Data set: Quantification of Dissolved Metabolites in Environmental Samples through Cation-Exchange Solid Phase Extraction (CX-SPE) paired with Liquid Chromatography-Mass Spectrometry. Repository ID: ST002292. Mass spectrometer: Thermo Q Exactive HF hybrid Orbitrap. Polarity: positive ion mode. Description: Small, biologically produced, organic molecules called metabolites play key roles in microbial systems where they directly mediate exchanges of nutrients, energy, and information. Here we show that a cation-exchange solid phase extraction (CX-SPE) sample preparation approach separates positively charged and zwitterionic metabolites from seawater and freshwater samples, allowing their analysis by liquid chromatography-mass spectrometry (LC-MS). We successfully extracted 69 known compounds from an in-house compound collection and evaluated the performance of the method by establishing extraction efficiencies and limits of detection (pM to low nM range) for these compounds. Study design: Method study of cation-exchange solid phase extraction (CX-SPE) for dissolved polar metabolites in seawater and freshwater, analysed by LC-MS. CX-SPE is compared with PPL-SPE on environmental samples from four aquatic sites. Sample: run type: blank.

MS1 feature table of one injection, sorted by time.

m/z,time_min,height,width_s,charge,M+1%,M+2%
421.234,1.47,4.3e4,11,-,-,-
460.270,1.49,1.4e5,15,1,28,-
415.211,1.49,1.3e5,21,-,-,-
326.085,1.49,1.1e5,8,-,-,-
295.133,1.49,1.0e5,10,-,-,-
306.117,1.49,7.7e4,10,-,-,-
356.222,1.49,6.6e4,5,-,-,-
342.207,1.49,6.0e4,8,-,-,-
237.168,1.49,5.1e4,5,-,-,-
374.233,1.49,2.9e4,6,-,-,-
341.218,1.50,1.4e5,7,-,-,-
316.064,1.50,1.0e5,8,-,-,-
388.212,1.50,7.6e4,14,-,-,-
344.222,1.50,6.6e4,10,-,-,-
316.101,1.50,6.6e4,6,-,-,-
338.142,1.50,5.8e4,7,-,-,-
354.170,1.50,5.0e4,7,-,-,-
311.186,1.50,5.0e4,5,-,-,-
375.228,1.50,4.5e4,6,-,-,-
390.191,1.50,4.4e4,7,-,-,-
382.223,1.50,3.6e4,8,-,-,-
422.142,1.52,1.1e5,8,-,-,-
338.187,1.52,7.9e4,5,-,-,-
340.191,1.52,6.1e4,8,-,-,-
343.155,1.52,6.0e4,9,-,-,-
380.207,1.52,5.5e4,8,-,-,-
326.139,1.53,7.5e4,9,-,-,-
279.102,1.55,1.4e5,7,-,-,-
348.181,1.55,1.4e5,32,-,-,-
303.159,1.55,1.3e5,18,-,-,-
328.155,1.55,1.2e5,23,-,-,-
364.212,1.55,1.2e5,20,-,-,-
280.064,1.55,1.0e5,6,-,-,-
317.139,1.55,1.0e5,14,-,-,-
331.154,1.55,8.9e4,11,-,-,-
293.175,1.55,8.0e4,9,-,-,-
329.139,1.55,7.8e4,8,-,-,-
370.202,1.55,7.5e4,10,-,-,-
304.100,1.55,6.2e4,6,-,-,-
391.187,1.55,5.5e4,10,-,-,-
